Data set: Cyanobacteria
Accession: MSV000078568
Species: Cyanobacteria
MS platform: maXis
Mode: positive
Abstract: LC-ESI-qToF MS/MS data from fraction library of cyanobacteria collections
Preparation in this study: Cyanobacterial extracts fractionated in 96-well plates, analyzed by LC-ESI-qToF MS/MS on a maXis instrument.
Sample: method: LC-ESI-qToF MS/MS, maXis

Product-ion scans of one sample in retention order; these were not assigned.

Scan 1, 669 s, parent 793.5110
mz,intensity
709.379,100
497.310,63
226.951,53
242.922,49
509.549,44
711.385,42
456.830,39
782.743,38
710.391,37
149.071,34
549.100,34
678.069,34
625.853,33
790.327,33
524.831,33
791.631,33
158.967,31
319.230,31
446.151,31
508.546,30
321.238,29
495.577,29
252.874,28
426.291,28
538.305,28
570.435,27
227.197,26
388.852,26

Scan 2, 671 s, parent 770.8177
mz,intensity
226.951,100
430.915,45
498.906,34
566.888,21
473.073,20
158.965,20
362.933,14
147.117,12
499.901,10
360.946,9
417.013,9
494.569,9
174.147,8
655.409,8
394.205,8
229.148,8
364.933,8
500.913,7
331.787,7
707.302,7
752.596,7
227.955,7
129.834,6
289.088,6
462.869,6
386.378,6
108.082,6
265.137,6

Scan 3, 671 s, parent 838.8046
mz,intensity
226.952,100
566.888,40
362.925,25
430.915,23
702.862,22
294.945,19
158.964,13
634.884,11
316.140,10
834.086,10
567.893,9
670.493,9
804.853,9
330.201,9
703.871,9
836.572,9
568.891,8
400.978,8
430.953,8
704.646,8
636.445,8
714.809,8
287.186,7
498.973,7
772.509,7
495.566,7
552.592,7
232.910,7

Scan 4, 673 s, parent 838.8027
mz,intensity
226.951,100
566.892,44
702.862,28
158.962,23
430.917,20
770.860,16
771.483,15
231.001,12
702.932,11
428.949,10
242.919,10
567.881,10
508.123,9
569.875,9
634.870,9
778.134,9
146.114,9
227.206,9
568.890,9
669.989,9
227.954,9
399.311,9
700.960,9
707.005,9
800.969,9
801.320,9
298.914,9
294.938,9

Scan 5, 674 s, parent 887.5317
mz,intensity
494.569,100
226.954,75
522.595,62
659.355,57
226.979,51
822.596,49
631.341,46
158.965,45
362.925,39
885.660,37
216.925,36
632.358,34
465.250,33
519.292,33
756.879,33
183.061,32
467.368,32
495.579,32
539.260,32
757.602,32
242.929,31
488.417,31
862.095,31
885.500,31
885.557,31
258.895,30
498.904,30
580.835,30

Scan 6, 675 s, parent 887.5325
mz,intensity
226.952,100
659.361,87
631.329,39
362.933,34
522.594,31
725.510,22
659.428,21
158.970,21
822.791,21
495.564,19
465.248,18
884.644,18
701.338,17
294.943,16
305.142,16
750.337,16
823.327,16
885.921,16
275.167,16
452.533,16
313.245,15
369.356,15
436.864,15
498.901,15
539.249,15
585.889,15
661.372,15
770.867,15

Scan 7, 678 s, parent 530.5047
mz,intensity
226.953,100
528.553,29
527.356,26
488.498,24
430.915,22
121.116,21
227.955,21
158.966,20
362.932,19
402.370,19
197.845,19
352.802,19
159.968,18
521.241,18
186.887,18
488.463,18
455.951,18
228.955,17
475.706,17
470.797,17

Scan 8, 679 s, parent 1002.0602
mz,intensity
494.565,100
226.952,50
495.566,24
456.838,15
496.564,14
430.917,14
431.924,13
524.816,13
362.930,12
770.854,12
522.597,9
838.833,9
935.770,9
361.179,9
702.848,9
261.166,9
294.936,8
399.211,8
660.843,8
999.835,8
149.146,8
363.926,8
796.762,7
523.591,7
566.932,7
270.971,7
466.523,7
524.599,7

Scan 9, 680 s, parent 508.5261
mz,intensity
256.265,100
506.563,73
469.317,48
268.298,39
139.076,29
371.166,24
122.063,23
252.889,22
156.177,21
257.302,20
195.092,19
505.496,19
72.927,19
336.197,19
470.334,18
493.379,18
426.219,18
257.274,17
444.298,17
254.142,17
282.319,17
354.370,17
439.152,17
226.945,16
259.275,16
285.297,16
243.868,16
271.315,16

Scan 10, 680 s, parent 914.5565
mz,intensity
226.949,100
522.594,35
494.567,32
784.588,29
566.888,25
711.104,24
912.626,24
495.303,24
461.371,23
657.357,21
753.577,21
783.815,21
631.337,21
545.262,21
911.753,20
410.453,19
158.965,19
571.460,19
420.785,18
447.907,18
459.206,18
745.438,18
748.364,18
320.862,17
681.943,17
430.921,17
227.959,16
573.241,16

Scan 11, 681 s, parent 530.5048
mz,intensity
226.952,100
528.550,22
362.929,13
227.953,11
354.123,9
527.813,9
216.923,9
390.434,8
158.966,8
398.393,8
398.981,8
106.025,7
498.311,7
527.521,7
528.423,7
230.925,7
295.945,7
473.391,7
320.860,7
449.186,7
283.988,7
397.234,7
430.918,7
451.788,7
296.075,7
213.246,6
488.481,6
497.832,6

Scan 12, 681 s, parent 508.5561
mz,intensity
256.265,100
284.296,85
371.165,80
506.525,55
270.310,55
428.944,40
505.511,40
371.458,39
305.184,37
469.333,37
246.127,36
312.332,34
258.270,32
253.116,30
184.885,29
240.265,29
380.662,29
439.141,29
481.810,29
158.965,29
410.425,28
256.301,27
270.222,27
242.282,27
326.347,27
456.495,27
252.018,26
285.293,26

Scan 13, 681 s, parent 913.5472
mz,intensity
226.954,100
657.346,83
911.673,41
878.582,40
631.333,39
685.371,37
909.632,36
404.913,35
522.593,35
249.196,31
458.193,31
660.352,31
910.802,31
335.174,31
446.903,31
776.396,31
900.553,31
158.971,30
311.259,30
189.045,29
242.928,29
773.771,29
547.040,28
742.303,28
779.084,28
310.147,27
341.171,27
347.100,27

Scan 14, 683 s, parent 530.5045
mz,intensity
226.951,100
528.544,22
158.965,13
488.473,10
430.917,10
394.325,10
527.330,10
453.440,9
500.144,9
158.983,9
391.040,8
364.174,8
362.930,8
460.057,8
498.734,8
192.884,8
207.113,8
527.558,8
473.513,7
514.531,7
294.933,7
393.918,7
291.288,7
243.956,7
527.375,7
227.957,6
434.825,6

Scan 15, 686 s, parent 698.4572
mz,intensity
226.952,100
430.910,65
566.891,39
362.928,30
696.001,22
272.707,17
158.962,15
312.298,15
264.198,14
634.878,14
522.614,13
662.130,13
90.977,13
578.715,13
695.926,13
191.119,13
473.283,13
494.892,12
632.894,12
567.904,12
172.786,11
376.360,11
521.514,11
557.388,11
630.594,11
227.953,11
311.227,11
401.114,11

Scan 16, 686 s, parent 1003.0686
mz,intensity
494.564,100
495.566,54
226.950,49
430.913,30
362.929,25
522.596,13
496.571,10
692.837,10
698.474,10
1000.643,9
799.825,9
724.765,9
531.234,9
797.795,8
660.728,8
866.813,8
483.169,8
566.860,8
255.152,8
299.791,8
955.234,8
235.163,8
279.059,8
415.240,8
626.877,8
939.640,8
143.002,7
164.921,7

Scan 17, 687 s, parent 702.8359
mz,intensity
430.912,100
226.950,83
698.987,58
158.963,42
362.926,41
699.485,36
699.990,33
566.888,31
498.900,26
494.563,19
634.883,17
636.400,14
669.471,13
700.646,12
294.941,12
700.491,11
404.916,10
603.396,10
669.963,9
463.197,9
627.494,9
380.032,9
431.913,9
367.800,8
405.192,8
442.241,8
369.171,8
698.481,8

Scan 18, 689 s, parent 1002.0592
mz,intensity
494.565,100
226.951,30
495.566,28
158.962,21
362.922,21
430.911,15
702.854,12
838.848,12
939.618,12
522.596,11
566.880,10
694.838,10
534.255,9
307.255,9
293.935,8
363.902,8
590.434,8
252.005,8
599.223,7
744.449,7
499.902,7
523.606,7
565.307,7
592.108,7
703.865,7
738.467,7
798.737,7
939.363,7

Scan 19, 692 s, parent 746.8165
mz,intensity
709.380,100
710.387,40
711.384,17
226.952,13
693.348,12
494.562,9
430.908,7
243.943,6
540.881,6
447.901,5
744.827,5
615.115,5
421.206,4

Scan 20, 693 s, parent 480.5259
mz,intensity
256.262,100
228.232,42
158.055,40
255.253,40
298.301,40
280.154,39
413.206,39
257.266,38
477.495,38
312.368,37
439.149,35
293.914,33
243.946,32
279.967,32
397.042,32
478.365,30
208.957,29
371.168,22

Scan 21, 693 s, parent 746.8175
mz,intensity
709.379,100
710.384,39
226.952,21
158.963,19
711.382,18
494.564,11
744.842,10
492.543,8
445.301,7
716.436,6
136.112,6
282.313,6
430.919,6
294.935,6
522.599,6
631.448,6
312.291,6
270.313,6
273.190,6
693.349,6
547.273,6
691.459,6
744.563,6
159.970,5
183.208,5
743.809,5
472.899,5
157.084,5

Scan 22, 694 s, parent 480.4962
mz,intensity
256.265,100
478.513,85
477.331,73
376.216,67
282.286,65
255.969,64
103.066,61
151.072,61
226.956,61
430.378,61
255.110,60
256.310,60
238.251,59
242.289,57
432.362,57
243.290,55
228.228,53
240.224,52
285.713,51
312.322,49
365.841,49
442.295,49
285.296,48

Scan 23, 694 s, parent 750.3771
mz,intensity
709.380,100
711.382,52
710.383,42
712.383,25
693.350,14
747.850,11
746.842,10
494.561,8
655.321,8
747.748,6
226.950,6
713.381,6
447.901,5
747.712,5
495.573,5
687.237,4
333.070,4
420.193,4
511.275,4
430.902,4

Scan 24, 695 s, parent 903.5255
mz,intensity
226.951,100
566.888,20
158.964,18
288.924,18
664.281,18
362.928,16
430.912,16
634.882,15
770.848,13
294.936,11
489.223,11
425.307,11
545.252,10
838.841,10
607.277,10
517.229,10
663.278,10
771.838,10
772.755,9
265.966,8
227.007,8
498.900,8
770.445,8
434.902,7
671.738,7
887.561,7
472.901,7
537.419,7

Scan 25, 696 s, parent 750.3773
mz,intensity
709.378,100
711.378,87
710.384,64
712.380,38
746.844,15
226.952,13
747.849,12
709.490,7
693.345,6
494.565,6
702.862,6
430.908,5
176.999,5
277.130,5
747.562,5
523.586,4
748.850,4
709.124,4
498.904,4
569.401,4
606.374,4
694.356,4

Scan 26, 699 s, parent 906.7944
mz,intensity
226.950,100
362.922,30
634.879,27
702.860,19
566.887,18
498.907,12
770.851,11
903.557,11
520.240,10
904.570,9
294.950,9
494.559,8
838.839,8
577.257,8
765.417,8
903.649,7
492.248,7
537.767,7
579.224,7
396.901,6
430.922,6
494.269,6
568.573,6
661.337,6
310.919,6
517.226,6
160.975,6
227.954,6

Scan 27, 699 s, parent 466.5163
mz,intensity
226.945,100
111.093,70
447.089,62
464.481,61
158.967,55
227.957,54
366.410,50
127.144,49
242.287,48
401.150,46
264.927,44
342.205,43
362.929,43
399.251,43
464.287,43

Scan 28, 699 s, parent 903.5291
mz,intensity
226.951,100
362.925,63
430.910,28
702.866,20
634.876,19
770.852,18
158.962,17
294.939,14
498.906,14
519.226,13
520.241,13
661.310,13
575.270,12
592.264,12
460.219,11
578.236,11
566.898,10
896.108,10
901.702,10
292.985,9
594.314,9
521.235,9
363.933,9
496.559,9
227.964,9
499.899,9
576.299,9
592.836,9

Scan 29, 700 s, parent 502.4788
mz,intensity
226.952,100
500.517,57
362.932,20
227.957,18
228.955,17
158.962,16
388.849,16
459.225,12
366.959,11
498.895,11
500.327,11
108.081,11
425.470,11
223.795,11
316.262,11
356.721,11
404.882,11
457.279,10
263.139,10
401.917,10
499.357,10
176.142,10
257.831,10
440.270,10
369.885,10
430.922,10
466.321,10
162.017,9

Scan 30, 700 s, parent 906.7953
mz,intensity
226.951,100
362.927,36
634.875,34
770.848,30
430.922,30
575.262,25
903.567,23
904.568,20
702.864,20
520.250,17
838.832,16
227.957,14
460.217,11
549.255,11
566.915,11
434.846,10
158.962,10
498.897,10
662.301,9
384.181,9
579.372,9
876.578,9
301.180,9
565.281,9
356.161,8
362.975,8
267.024,8
396.414,8

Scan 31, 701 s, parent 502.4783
mz,intensity
500.522,100
226.953,73
388.853,33
499.366,32
184.889,29
252.877,26
500.372,24
158.965,22
467.800,22
169.107,21
229.952,21
431.919,20
346.798,19
227.956,19
373.039,19
421.328,18
437.152,18
321.865,18
166.085,17
218.987,17
293.195,17
360.717,17
430.923,17
464.191,17
496.588,17
159.972,17
287.137,16
467.206,16

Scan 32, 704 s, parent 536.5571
mz,intensity
284.296,100
256.267,52
533.823,51
534.556,44
254.286,40
158.964,35
285.288,31
368.396,31
281.195,30
447.075,28
369.172,27
234.051,27
332.919,27
268.299,26
426.314,26
453.794,26
467.215,25
302.998,23
363.213,23
532.389,23
533.575,23
334.813,22
336.925,22
492.553,22
533.533,22
265.955,21
465.209,21
494.564,21

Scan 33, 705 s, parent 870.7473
mz,intensity
226.950,100
593.269,54
430.910,41
362.924,31
566.892,19
868.572,18
592.260,17
227.954,17
158.963,16
431.920,16
702.857,12
728.019,12
416.206,11
418.446,11
534.255,11
867.742,11
378.847,10
363.922,9
135.005,9
664.394,9
294.943,9
449.274,9
464.831,9
733.506,9
459.957,9
480.561,9
481.251,9
420.901,8

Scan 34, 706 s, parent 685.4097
mz,intensity
226.949,100
683.513,61
683.430,49
158.964,46
569.452,43
278.267,35
348.300,31
137.064,30
139.075,29
379.925,29
428.191,28
243.134,28
350.803,27
463.373,27
572.480,25
683.653,25
437.214,24
106.965,23
216.924,23
353.207,23
357.025,23
464.370,23
242.917,23
285.157,23
641.525,23
185.135,22
419.318,22
519.186,22

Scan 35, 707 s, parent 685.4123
mz,intensity
226.955,100
683.428,45
362.925,42
512.376,41
430.919,33
683.517,30
527.377,30
158.962,25
681.566,25
348.300,25
568.457,24
539.753,23
653.526,23
195.901,22
294.941,22
214.146,20
567.056,20
257.179,20
380.278,20
598.898,20
650.945,20
513.402,20
567.454,20
293.132,19
569.453,19
619.529,19
381.269,19
639.129,19

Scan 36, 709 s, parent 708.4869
mz,intensity
495.265,100
663.455,65
551.333,49
664.457,30
607.390,26
497.273,19
496.271,18
552.335,16
439.206,16
440.208,11
665.457,9
383.140,9
430.911,9
226.954,7
553.343,6
608.406,6
706.469,6
705.473,5
249.725,5
554.387,5
609.410,5
704.436,5
480.354,5
705.598,5
554.335,5
648.455,4
243.954,4
158.964,4

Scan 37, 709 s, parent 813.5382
mz,intensity
146.117,100
811.467,41
147.120,37
226.951,37
583.250,30
535.270,25
150.129,24
149.108,14
555.234,13
298.918,11
362.930,11
765.623,11
728.494,11
245.118,11
468.560,11
749.433,11
147.096,10
277.186,10
664.464,10
675.724,10
270.983,10
430.908,10
532.589,10
585.394,10
381.094,9
610.919,9
674.343,9
811.798,9

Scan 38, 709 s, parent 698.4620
mz,intensity
226.953,100
430.918,39
566.895,21
362.931,19
311.295,19
498.895,15
158.964,14
156.986,13
696.431,13
694.427,11
227.958,9
294.937,9
362.206,9
694.479,9
696.656,9
394.357,8
490.891,8
363.241,8
656.986,8
312.300,7
431.922,7
119.085,7
466.903,7
421.218,7
551.654,7
552.841,7
573.491,7
310.145,6

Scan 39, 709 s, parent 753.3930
mz,intensity
685.437,100
686.437,61
709.382,50
710.383,40
711.384,40
687.441,24
712.381,17
498.892,16
495.580,12
751.464,12
739.512,11
474.400,10
641.975,10
140.183,10
638.445,9
398.187,9
362.933,9
749.515,9
447.894,9
696.363,9
200.955,8
236.148,8
448.146,8
117.076,8
195.058,8
524.615,8
235.128,8
619.427,8

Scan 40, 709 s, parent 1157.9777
mz,intensity
494.565,100
495.570,77
226.949,10
362.929,9
430.902,9
498.907,8
294.941,8
685.434,8
363.926,6
825.968,6
770.861,6
864.425,6
216.924,6
523.508,6
493.487,5
371.218,5
491.319,5
522.597,5
491.385,5
707.635,5
1009.794,5
375.934,5
493.544,5
496.413,5
540.873,5
1124.025,5
601.034,5
823.094,5

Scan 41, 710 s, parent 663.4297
mz,intensity
495.264,100
439.202,80
383.140,52
362.932,38
607.390,36
496.266,34
608.396,34
226.953,33
551.328,31
661.466,27
440.210,25
462.935,16
294.935,15
524.812,14
385.146,14
619.087,13
498.902,12
609.396,12
357.278,12
384.152,12
388.868,12
494.908,12
630.932,12
661.611,12
229.047,12
243.939,12
628.859,12
307.111,11

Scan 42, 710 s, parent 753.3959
mz,intensity
685.438,100
709.383,39
686.442,33
711.384,22
687.451,18
710.388,17
712.378,13
226.950,11
713.402,7
158.972,7
750.402,7
495.289,6
750.625,6
686.251,5
242.930,5
349.899,5
378.295,5
664.449,5
619.721,5
695.354,5
475.379,5
141.059,5
257.908,5
661.918,5
587.308,4
683.491,4
719.479,4
751.498,4

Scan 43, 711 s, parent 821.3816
mz,intensity
685.437,100
686.444,66
162.129,25
687.449,21
226.951,20
161.108,17
818.753,16
818.632,12
653.889,11
430.918,11
164.135,10
649.404,10
688.450,10
146.116,10
158.963,10
556.827,10
302.106,9
501.776,9
550.291,9
200.955,9
654.012,9
488.331,9
591.874,9
179.075,8
710.386,8
218.925,8
432.916,8
782.359,8

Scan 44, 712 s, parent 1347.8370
mz,intensity
685.435,100
686.439,40
687.447,9

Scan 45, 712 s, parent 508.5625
mz,intensity
256.263,100
506.555,59
284.292,57
469.789,57
467.544,56
142.937,53
471.788,52
459.482,50
325.361,49
371.162,49
505.812,49
215.222,48
468.044,48
479.543,48
270.314,47
488.892,43
506.520,43
381.335,42
447.915,42
159.002,40
162.935,40
302.978,40
226.951,39
264.271,39
228.228,37
439.157,33

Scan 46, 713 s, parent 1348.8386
mz,intensity
685.437,100
686.440,41
687.448,11
226.951,5
566.895,4
362.923,4

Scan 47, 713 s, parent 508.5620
mz,intensity
439.158,100
506.540,79
336.255,72
238.251,62
438.511,59
506.331,59
226.952,56
440.138,55
256.300,53
232.129,52
256.265,52
446.889,52
454.277,49
471.085,49
382.421,48
168.846,47
326.116,47
354.369,47
302.183,45
371.153,45
505.514,45
135.053,44
466.509,44
257.298,43
284.296,43
257.276,42
372.170,41
506.413,41

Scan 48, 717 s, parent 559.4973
mz,intensity
226.957,100
352.904,56
425.890,45
218.064,44
328.878,41
481.918,39
272.700,39
210.115,36
216.929,31
557.398,31
301.211,29
525.368,29
556.381,29
557.530,29
218.919,29
556.544,29
281.294,28
556.691,27
297.277,26
491.259,26
510.344,25
354.892,24
158.962,20

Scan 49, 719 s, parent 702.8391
mz,intensity
430.913,100
226.952,76
158.964,52
362.930,42
566.880,24
227.956,19
498.896,16
699.477,14
495.266,13
499.902,12
699.690,12
700.603,12
699.999,11
669.460,11
221.177,10
663.456,9
431.912,9
524.488,9
367.124,8
363.940,8
301.218,8
431.360,8
700.525,8
451.270,8
667.458,7
159.040,7
261.220,7
315.099,7

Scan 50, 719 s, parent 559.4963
mz,intensity
226.951,100
517.529,91
556.470,71
528.922,63
426.144,58
411.262,57
507.273,57
216.922,56
477.367,56
526.317,55
352.894,54
252.928,52
311.928,52
364.927,50
242.896,49
354.091,49
280.299,48
557.338,48
307.334,46
466.951,46
502.386,45
420.888,44
522.580,44
557.439,44
422.905,43
527.788,43
529.316,43
280.899,42

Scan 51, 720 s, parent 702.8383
mz,intensity
430.915,100
226.952,91
498.898,38
158.963,30
362.928,24
663.448,16
566.894,16
431.912,16
495.264,15
699.485,13
699.538,12
699.011,12
294.937,11
185.111,10
175.957,10
669.486,10
227.973,9
521.998,9
634.873,9
699.727,9
700.492,8
499.903,8
551.309,8
428.938,8
375.313,8
57.921,7
292.064,7
403.051,7
